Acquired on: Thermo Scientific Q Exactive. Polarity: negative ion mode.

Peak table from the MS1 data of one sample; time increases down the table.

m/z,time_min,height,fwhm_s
276.978,2.53,1.1e5,5
291.075,2.53,5.9e4,5
158.090,2.53,5.7e4,24
278.153,2.53,5.7e4,6
210.842,2.53,5.4e4,6
526.165,2.53,5.4e4,4
146.867,2.54,2.1e5,8
170.829,2.54,1.3e5,5
330.919,2.54,1.1e5,13
303.063,2.54,9.9e4,5
216.981,2.54,9.1e4,7
159.905,2.54,8.7e4,7
255.822,2.54,7.6e4,7
148.864,2.54,7.1e4,5
220.971,2.54,6.2e4,7
332.916,2.54,4.7e4,7
144.870,2.55,2.1e5,8
163.840,2.55,1.6e5,6
252.941,2.55,1.1e5,17
257.819,2.55,7.6e4,8
411.108,2.55,4.8e4,6
317.162,2.56,1.5e5,7
130.889,2.56,1.1e5,10
303.146,2.56,7.5e4,6
166.018,2.56,7.3e4,8
170.832,2.56,6.4e4,5
465.305,2.56,4.8e4,5
174.964,2.57,8.8e4,18
110.025,2.57,6.4e4,10
132.946,2.57,5.9e4,8
119.077,2.58,1.6e5,9
528.263,2.58,8.6e4,7
303.083,2.59,1.1e5,10
128.892,2.59,1.0e5,9
263.628,2.59,7.5e4,7
208.934,2.60,1.4e5,8
210.931,2.60,1.3e5,11
151.061,2.61,1.5e5,24
192.958,2.68,9.8e4,37
96.988,2.78,1.0e5,7
96.988,2.84,1.2e5,4
70.926,2.85,6.1e4,10
72.923,2.85,5.2e4,10
158.082,2.87,1.3e5,17
694.002,2.87,6.5e4,9
468.981,2.87,5.4e4,12
144.067,2.88,1.1e5,21
117.019,2.89,3.7e5,36
94.991,2.89,3.6e5,15
96.988,2.89,1.8e5,9
110.986,2.89,6.1e4,12
143.970,2.89,5.1e4,10
299.986,2.90,3.6e5,10
110.917,2.90,1.9e5,12
382.486,2.90,1.8e5,10
411.983,2.90,1.5e5,7
408.988,2.90,1.5e5,7
252.973,2.90,1.4e5,12
302.981,2.90,8.0e4,9
125.001,2.90,7.4e4,12
438.485,2.90,6.6e4,7
836.674,2.90,6.4e4,5
444.656,2.90,6.3e4,6
597.495,2.90,6.2e4,10
840.002,2.90,5.6e4,7
543.492,2.90,5.4e4,9
439.483,2.90,5.0e4,6
623.997,2.90,4.9e4,7
360.977,2.90,4.6e4,12
246.982,2.91,4.8e5,10
460.993,2.91,4.0e5,12
327.486,2.91,3.5e5,12
357.982,2.91,2.9e5,10
127.944,2.91,2.9e5,12
305.977,2.91,2.6e5,9
358.980,2.91,2.3e5,7
407.989,2.91,2.2e5,7
353.987,2.91,2.0e5,7
489.491,2.91,1.8e5,11
499.656,2.91,1.7e5,7
466.983,2.91,1.6e5,13
381.488,2.91,1.3e5,7
178.950,2.91,1.2e5,14
436.488,2.91,1.2e5,10
352.989,2.91,1.1e5,10
176.952,2.91,1.0e5,13
326.487,2.91,9.1e4,8
513.995,2.91,9.0e4,8
427.654,2.91,8.8e4,7
837.339,2.91,7.4e4,9
487.494,2.91,7.2e4,9
695.998,2.91,6.9e4,7
275.481,2.91,6.7e4,8
838.671,2.91,6.6e4,7
694.667,2.91,6.5e4,12
426.323,2.91,6.4e4,7
307.974,2.91,5.8e4,8
595.497,2.91,5.8e4,7
434.491,2.91,5.8e4,10
783.005,2.91,5.7e4,7
196.973,2.91,5.2e4,13
692.670,2.91,5.2e4,4
696.664,2.91,5.0e4,5
784.336,2.91,5.0e4,8
496.328,2.91,4.9e4,7
783.670,2.91,4.7e4,6
405.992,2.91,4.6e4,7
542.494,2.91,4.6e4,7
199.970,2.92,4.9e5,12
250.976,2.92,4.7e5,11
331.480,2.92,3.9e5,12
91.967,2.92,3.6e5,12
498.325,2.92,2.0e5,7
498.991,2.92,2.0e5,7
515.992,2.92,1.8e5,12
497.659,2.92,1.5e5,9
488.493,2.92,1.3e5,7
491.488,2.92,1.3e5,10
384.483,2.92,1.2e5,7
97.965,2.92,1.2e5,9
426.988,2.92,1.1e5,6
437.487,2.92,1.0e5,7
156.043,2.92,1.0e5,17
458.995,2.92,1.0e5,12
496.993,2.92,9.0e4,7
836.009,2.92,8.8e4,7
428.320,2.92,8.3e4,7
500.988,2.92,8.1e4,7
385.482,2.92,7.2e4,7
492.487,2.92,7.0e4,12
445.987,2.92,6.4e4,7
514.994,2.92,6.1e4,8
445.322,2.92,6.1e4,9
380.489,2.92,5.8e4,9
333.477,2.92,5.6e4,8
501.653,2.92,5.5e4,7
276.479,2.92,5.0e4,10
277.478,2.92,4.6e4,7
409.986,2.93,2.6e5,10
146.967,2.93,2.0e5,13
490.489,2.93,1.8e5,10
383.485,2.93,1.8e5,10
332.478,2.93,1.6e5,12
435.489,2.93,1.2e5,7
838.006,2.93,9.8e4,8
695.332,2.93,7.8e4,7
519.987,2.93,7.1e4,13
693.335,2.93,6.1e4,7
180.947,2.93,5.5e4,15
429.651,2.93,4.8e4,6
553.325,2.93,4.8e4,5
596.496,2.94,5.9e4,10
428.985,2.94,4.8e4,10
105.019,2.96,1.6e5,15
128.035,2.97,3.3e5,17
112.999,2.97,1.7e5,41
303.146,2.97,1.0e5,7
102.020,2.97,1.0e5,29
88.004,2.98,3.4e5,38
167.836,2.99,1.0e5,3
96.962,3.01,6.1e4,3
159.030,3.03,4.6e4,15
165.020,3.04,1.1e5,5
135.045,3.04,8.2e4,4
126.905,3.05,1.1e5,4
132.946,3.06,6.9e4,7
155.911,3.07,4.9e5,6
157.908,3.07,3.7e5,5
128.892,3.07,8.7e4,8
195.010,3.07,5.4e4,5
198.954,3.08,2.5e5,6
179.038,3.08,2.4e5,7
174.964,3.08,1.7e5,6
210.931,3.08,1.5e5,16
170.829,3.08,1.5e5,5
208.934,3.08,1.4e5,9
145.865,3.08,1.1e5,6
235.072,3.08,9.2e4,5
130.889,3.08,8.5e4,8
170.832,3.08,7.0e4,5
176.961,3.08,6.5e4,5
197.958,3.08,6.4e4,5
114.031,3.08,5.6e4,11
191.858,3.09,4.7e5,6
134.866,3.09,3.4e5,5
231.992,3.09,2.7e5,5
168.066,3.09,2.6e5,19
193.854,3.09,2.1e5,6
319.140,3.09,1.9e5,5
252.941,3.09,1.8e5,6
143.868,3.09,1.6e5,6
193.013,3.09,1.2e5,7
220.971,3.09,8.8e4,8
146.063,3.09,8.3e4,22
79.957,3.09,8.1e4,17
257.819,3.09,7.1e4,8
145.864,3.09,6.9e4,5
148.864,3.09,6.6e4,8
254.938,3.09,6.5e4,7
155.046,3.09,6.0e4,6
302.066,3.09,5.7e4,5
195.851,3.09,5.0e4,5
276.931,3.09,4.9e4,14
137.024,3.10,3.5e5,14
279.039,3.10,2.3e5,5
191.857,3.10,2.1e5,6
189.034,3.10,1.9e5,5
167.835,3.10,7.6e4,10
111.947,3.10,7.0e4,14
279.960,3.10,5.3e4,4
200.048,3.11,3.2e5,5
128.999,3.11,2.8e5,7
130.996,3.11,2.0e5,6
96.922,3.11,1.9e5,14
122.976,3.11,1.0e5,7
227.023,3.11,9.1e4,6
161.842,3.11,7.5e4,10
210.842,3.11,6.2e4,12
167.989,3.11,6.2e4,12
201.983,3.11,6.0e4,5
259.885,3.11,5.9e4,4
93.035,3.12,3.4e5,7
223.029,3.12,2.8e5,7
225.026,3.12,2.7e5,6
163.840,3.12,2.6e5,7
276.978,3.12,2.5e5,5
165.837,3.12,2.4e5,7
330.919,3.12,1.8e5,12
96.962,3.12,1.8e5,17
291.945,3.12,1.7e5,4
293.942,3.12,1.3e5,4
135.045,3.12,1.2e5,5
278.975,3.12,1.0e5,5
96.960,3.12,8.9e4,6
255.822,3.12,7.7e4,7
187.109,3.12,7.4e4,9
194.906,3.12,7.2e4,5
281.036,3.12,6.7e4,6
150.056,3.12,6.6e4,16
268.801,3.12,6.4e4,11
355.116,3.12,6.0e4,5
275.981,3.12,5.8e4,4
204.043,3.12,5.6e4,6
168.834,3.12,5.4e4,5
99.962,3.12,5.4e4,10
246.992,3.12,5.0e4,5
295.937,3.12,5.0e4,4
250.981,3.12,5.0e4,11
166.836,3.13,4.6e5,4
190.037,3.13,3.5e5,9
97.965,3.13,1.9e5,8
278.153,3.13,1.2e5,6
261.055,3.13,8.7e4,7
112.988,3.13,6.7e4,9
173.004,3.14,4.4e5,6
130.957,3.14,4.0e5,6
99.009,3.14,2.4e5,6
171.831,3.14,2.1e5,8
175.001,3.14,1.6e5,5
132.954,3.14,1.6e5,5
157.976,3.14,1.6e5,5
150.887,3.14,1.4e5,13
191.020,3.14,1.4e5,10
156.018,3.14,1.4e5,10
126.056,3.14,1.1e5,176
329.152,3.14,1.1e5,8
171.889,3.14,9.2e4,10
303.997,3.14,7.5e4,9
173.885,3.14,6.0e4,8
178.018,3.14,4.6e4,6
218.006,3.14,4.6e4,52
171.832,3.15,4.0e5,8
94.990,3.15,2.4e5,9
118.970,3.15,2.3e5,23
200.023,3.15,2.0e5,5
158.847,3.15,1.9e5,12
173.829,3.15,1.7e5,8
173.009,3.15,1.6e5,13
258.055,3.15,1.5e5,11
250.048,3.15,1.4e5,9
152.884,3.15,1.3e5,12
196.811,3.15,1.1e5,8
137.892,3.15,9.9e4,8
294.032,3.15,8.9e4,8
305.172,3.15,7.2e4,11
111.009,3.15,6.9e4,16
303.013,3.15,5.8e4,11
157.863,3.15,5.7e4,9
124.984,3.16,3.7e5,53
135.895,3.16,2.9e5,10
174.839,3.16,1.2e5,4
172.842,3.16,1.1e5,5
252.045,3.16,9.5e4,9
262.002,3.16,4.7e4,5
96.009,3.16,4.6e4,59
121.944,3.17,3.9e5,28
155.866,3.17,3.4e5,13
228.009,3.17,2.3e5,11
130.992,3.17,8.7e4,36
356.171,3.17,7.3e4,9
154.869,3.17,6.4e4,12
282.984,3.17,4.9e4,9
193.815,3.18,3.1e5,8
126.904,3.18,7.0e4,15
217.111,3.18,5.5e4,17
306.058,3.18,5.2e4,12
246.913,3.18,5.1e4,10
203.799,3.18,4.8e4,11
236.005,3.19,2.0e5,24
239.059,3.20,1.8e5,56
201.025,3.20,1.3e5,59
164.004,3.20,1.2e5,5
105.954,3.20,6.3e4,10
113.989,3.20,4.9e4,93
72.993,3.21,1.8e5,47
119.077,3.22,1.8e5,17
179.903,3.22,6.2e4,18
277.067,3.23,9.2e4,14
92.011,3.23,5.7e4,15
114.926,3.23,5.6e4,54
254.015,3.24,4.2e5,33
253.031,3.24,1.9e5,32
118.993,3.24,1.9e5,27
340.033,3.24,1.8e5,9
220.032,3.24,1.8e5,8
116.935,3.24,1.3e5,60
330.032,3.24,6.3e4,10
105.954,3.24,6.3e4,18
321.051,3.24,6.0e4,12
312.908,3.24,5.9e4,11
97.029,3.24,5.0e4,77
126.905,3.25,4.9e5,18
136.862,3.25,2.1e5,57
138.860,3.25,1.6e5,42
116.051,3.25,1.4e5,14
122.025,3.25,1.0e5,24
177.905,3.25,1.0e5,16
127.015,3.25,6.6e4,67
224.093,3.25,4.9e4,9
114.936,3.26,2.9e5,61
183.037,3.26,1.3e5,29
143.021,3.26,1.1e5,57
165.069,3.26,1.1e5,10
342.029,3.26,6.8e4,9
235.979,3.26,5.1e4,49
246.075,3.27,1.8e5,14
105.019,3.28,4.6e4,4
141.868,3.29,9.1e4,50
198.907,3.29,6.0e4,21
144.045,3.30,1.1e5,28
222.030,3.30,8.0e4,13
162.056,3.30,5.8e4,32
147.066,3.30,5.4e4,61
161.876,3.31,5.5e4,49
255.822,3.31,4.7e4,27
119.076,3.32,1.6e5,9
130.051,3.33,3.1e5,13
158.061,3.33,9.2e4,19
110.976,3.33,6.3e4,9
80.965,3.33,4.8e4,7
261.041,3.34,9.6e4,15
238.969,3.34,4.7e4,53
204.924,3.35,9.2e4,46
285.085,3.37,5.0e4,22
140.963,3.38,9.6e4,25
127.001,3.39,1.2e5,45
166.051,3.39,8.9e4,137
225.064,3.39,5.0e4,12
236.971,3.40,2.7e5,58
190.016,3.40,4.8e4,161
155.874,3.41,1.9e5,46
88.997,3.41,1.6e5,4
103.006,3.41,9.0e4,5
99.926,3.41,6.7e4,56
165.055,3.42,6.7e4,42
130.039,3.42,6.2e4,4
180.926,3.42,4.7e4,13
89.051,3.43,2.3e5,3
103.074,3.43,1.2e5,5
314.946,3.43,1.0e5,56
119.008,3.43,7.2e4,130
106.024,3.43,6.8e4,16
157.872,3.43,6.2e4,32
130.135,3.44,1.7e5,3
141.071,3.44,9.8e4,8
125.001,3.44,6.5e4,8
289.902,3.44,5.6e4,40
225.926,3.45,1.4e5,45
201.057,3.45,1.2e5,7
185.043,3.45,6.8e4,11
143.865,3.45,6.3e4,49
139.017,3.45,5.8e4,12
158.989,3.45,5.4e4,32
288.060,3.45,4.6e4,17
126.905,3.45,4.8e5,8
176.002,3.45,1.1e5,9
189.858,3.46,2.7e5,50
219.077,3.46,1.4e5,11
187.042,3.46,9.3e4,7
143.916,3.46,5.1e4,54
